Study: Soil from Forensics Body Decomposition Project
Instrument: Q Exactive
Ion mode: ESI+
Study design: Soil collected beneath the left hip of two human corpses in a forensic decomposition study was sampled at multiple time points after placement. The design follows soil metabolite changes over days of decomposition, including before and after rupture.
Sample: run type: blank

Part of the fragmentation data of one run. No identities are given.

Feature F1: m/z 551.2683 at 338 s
81.071 | 1,
85.102 | 1,
89.060 | 2,
95.086 | 1,
109.103 | 1,
133.088 | 1,
171.014 | 1,
229.005 | 1,
269.922 | 1,
495.917 | 1,
511.361 | 1,
512.372 | 1,
547.912 | 1,
551.268 | 100

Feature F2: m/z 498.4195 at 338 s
137.008 | 4,
153.003 | 20,
155.019 | 21,
171.014 | 100,
172.013 | 11,
173.011 | 4,
221.102 | 3,
223.118 | 4,
239.113 | 16,
240.114 | 3,
391.305 | 7,
392.307 | 3,
475.399 | 14,
476.402 | 7

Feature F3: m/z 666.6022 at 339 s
137.008 | 2,
153.003 | 12,
155.019 | 22,
156.018 | 2,
156.998 | 2,
171.014 | 100,
172.014 | 10,
172.993 | 2,
173.011 | 3,
391.305 | 13,
392.307 | 5,
407.301 | 3,
643.587 | 9,
644.589 | 6

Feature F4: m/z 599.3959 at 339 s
213.006 | 10,
214.986 | 14,
229.002 | 32,
422.325 | 11,
513.346 | 58,
514.349 | 15,
531.357 | 33,
559.352 | 36,
560.354 | 10,
578.466 | 35,
578.968 | 37,
579.468 | 30,
579.968 | 14,
599.394 | 100

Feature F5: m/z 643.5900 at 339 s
89.060 | 4,
153.005 | 14,
155.019 | 21,
171.014 | 100,
172.017 | 12,
173.014 | 5,
214.985 | 4,
229.001 | 12,
391.306 | 20,
392.307 | 8,
407.300 | 6,
433.299 | 5,
602.487 | 5,
643.596 | 17

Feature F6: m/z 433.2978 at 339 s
197.011 | 17,
198.991 | 11,
213.006 | 28,
214.985 | 42,
229.001 | 100,
230.001 | 20,
230.980 | 10,
232.996 | 13,
247.012 | 22,
267.089 | 15,
281.105 | 17,
283.083 | 11,
297.100 | 10,
433.297 | 45

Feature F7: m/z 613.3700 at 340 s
89.060 | 9,
91.058 | 4,
133.086 | 5,
229.001 | 10,
247.012 | 4,
358.068 | 3,
379.313 | 4,
433.298 | 4,
434.300 | 3,
523.410 | 5,
595.372 | 4,
595.463 | 5,
596.466 | 3,
613.371 | 100

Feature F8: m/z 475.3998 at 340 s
89.060 | 9,
153.005 | 14,
155.019 | 22,
171.014 | 100,
172.016 | 16,
173.013 | 13,
214.989 | 9,
229.001 | 23,
230.001 | 14,
230.999 | 10,
239.113 | 20,
391.306 | 8,
434.300 | 23,
435.297 | 15

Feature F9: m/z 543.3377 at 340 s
188.030 | 18,
215.053 | 15,
225.043 | 16,
227.025 | 15,
287.110 | 100,
288.112 | 22,
315.141 | 16,
317.127 | 19,
455.298 | 61,
456.301 | 24,
524.413 | 44,
525.343 | 17,
525.423 | 36,
543.345 | 96

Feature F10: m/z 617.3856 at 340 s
197.012 | 17,
213.006 | 31,
226.971 | 19,
229.002 | 100,
230.005 | 18,
247.012 | 33,
281.105 | 28,
513.346 | 79,
514.348 | 36,
531.358 | 50,
532.358 | 19,
576.343 | 80,
577.348 | 35,
578.477 | 42

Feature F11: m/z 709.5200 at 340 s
171.016 | 1,
303.231 | 1,
379.230 | 2,
379.315 | 3,
380.320 | 1,
455.302 | 1,
691.518 | 4,
691.614 | 5,
692.521 | 2,
692.618 | 3,
693.533 | 2,
709.520 | 100

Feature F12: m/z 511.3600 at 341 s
510.366 | 1,
511.290 | 4,
511.361 | 100

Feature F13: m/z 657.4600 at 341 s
89.060 | 36,
95.087 | 12,
97.103 | 11,
133.086 | 20,
153.005 | 13,
155.019 | 17,
171.014 | 100,
172.016 | 28,
173.013 | 28,
407.302 | 16,
408.303 | 15,
576.356 | 15,
638.552 | 11,
639.549 | 16

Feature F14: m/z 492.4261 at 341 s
153.003 | 15,
155.019 | 20,
171.014 | 100,
172.014 | 12,
173.011 | 6,
221.102 | 5,
223.118 | 7,
239.113 | 24,
240.114 | 5,
391.305 | 11,
392.307 | 4,
475.399 | 62,
476.402 | 30,
477.401 | 9

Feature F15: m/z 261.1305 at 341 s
120.081 | 1,
137.008 | 1,
153.003 | 4,
155.019 | 5,
171.014 | 30,
172.014 | 2,
221.102 | 1,
239.113 | 10,
240.114 | 1,
244.094 | 1,
261.131 | 100

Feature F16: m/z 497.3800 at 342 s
137.008 | 3,
153.003 | 19,
155.019 | 22,
171.014 | 100,
172.013 | 6,
221.102 | 3,
223.118 | 5,
239.113 | 21,
240.114 | 2,
391.305 | 11,
407.300 | 3,
475.399 | 23,
476.402 | 6,
497.382 | 32

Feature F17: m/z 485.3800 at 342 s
81.070 | 5,
95.086 | 4,
153.003 | 13,
155.019 | 19,
167.019 | 10,
169.035 | 11,
171.014 | 100,
172.016 | 5,
185.029 | 62,
186.033 | 8,
221.102 | 5,
239.113 | 31,
467.337 | 6,
469.352 | 8

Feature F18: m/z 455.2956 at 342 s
153.003 | 6,
155.019 | 9,
169.034 | 2,
171.014 | 45,
172.013 | 1,
221.102 | 2,
223.118 | 2,
239.113 | 6,
315.157 | 2,
365.248 | 3,
389.290 | 2,
391.306 | 3,
437.287 | 2,
455.296 | 100

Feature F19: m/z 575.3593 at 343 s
171.016 | 2,
225.047 | 1,
227.022 | 2,
240.988 | 1,
245.090 | 1,
254.964 | 2,
413.283 | 1,
513.350 | 2,
529.338 | 2,
531.368 | 1,
557.371 | 3,
558.373 | 2,
559.379 | 1,
575.360 | 100

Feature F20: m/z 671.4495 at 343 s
89.061 | 2,
95.087 | 1,
133.087 | 1,
171.016 | 5,
172.016 | 1,
173.013 | 1,
509.355 | 1,
634.524 | 1,
651.524 | 1,
652.525 | 1,
653.440 | 4,
654.442 | 2,
655.442 | 1,
671.451 | 100

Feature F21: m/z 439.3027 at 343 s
438.397 | 1,
439.303 | 100

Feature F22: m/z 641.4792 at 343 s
153.003 | 1,
155.019 | 1,
171.014 | 6,
213.010 | 1,
214.986 | 1,
229.001 | 3,
233.000 | 1,
247.016 | 1,
254.963 | 2,
268.978 | 2,
391.312 | 1,
601.486 | 2,
602.498 | 1,
641.479 | 100

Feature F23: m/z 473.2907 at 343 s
153.003 | 10,
155.019 | 13,
171.014 | 75,
172.014 | 16,
173.010 | 17,
213.007 | 7,
214.986 | 9,
229.001 | 24,
239.113 | 17,
240.114 | 8,
247.011 | 6,
433.298 | 28,
434.299 | 8,
473.291 | 100

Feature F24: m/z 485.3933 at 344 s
81.071 | 3,
153.003 | 8,
155.019 | 10,
167.021 | 6,
167.058 | 3,
169.035 | 7,
171.014 | 55,
185.029 | 36,
186.033 | 4,
221.102 | 3,
239.113 | 17,
467.336 | 3,
469.353 | 4,
485.388 | 100

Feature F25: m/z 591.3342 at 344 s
91.059 | 63,
171.016 | 70,
225.046 | 48,
227.023 | 39,
285.014 | 64,
293.146 | 58,
323.245 | 57,
355.078 | 64,
527.333 | 62,
531.483 | 83,
570.489 | 76,
570.980 | 100,
571.491 | 83,
571.983 | 44

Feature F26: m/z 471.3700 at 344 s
83.086 | 3,
97.102 | 3,
137.008 | 2,
153.003 | 14,
155.019 | 14,
169.035 | 3,
171.014 | 100,
172.013 | 11,
173.011 | 4,
221.102 | 6,
239.113 | 31,
240.114 | 6,
405.283 | 2,
471.371 | 26

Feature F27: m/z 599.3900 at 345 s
213.006 | 6,
214.986 | 7,
229.002 | 18,
247.012 | 5,
422.325 | 5,
513.346 | 25,
514.349 | 8,
531.357 | 15,
559.352 | 15,
578.467 | 11,
578.968 | 13,
579.467 | 9,
579.969 | 5,
599.392 | 100

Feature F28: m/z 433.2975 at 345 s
197.012 | 18,
198.991 | 11,
213.006 | 31,
214.986 | 41,
229.001 | 100,
230.001 | 18,
232.996 | 22,
247.012 | 34,
248.990 | 9,
267.089 | 17,
281.105 | 19,
283.083 | 13,
297.100 | 10,
433.296 | 48

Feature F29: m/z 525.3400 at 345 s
171.016 | 2,
261.095 | 2,
287.111 | 2,
301.131 | 1,
315.147 | 1,
365.247 | 3,
469.315 | 1,
507.339 | 1,
507.426 | 2,
508.429 | 1,
509.238 | 1,
509.272 | 1,
509.345 | 22,
525.340 | 100

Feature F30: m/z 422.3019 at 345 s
146.982 | 87,
149.045 | 24,
167.055 | 100,
203.048 | 17,
221.055 | 30,
313.204 | 19,
321.144 | 52,
322.153 | 27,
341.271 | 62,
341.778 | 23,
350.276 | 45,
350.779 | 20,
359.281 | 37,
359.783 | 23
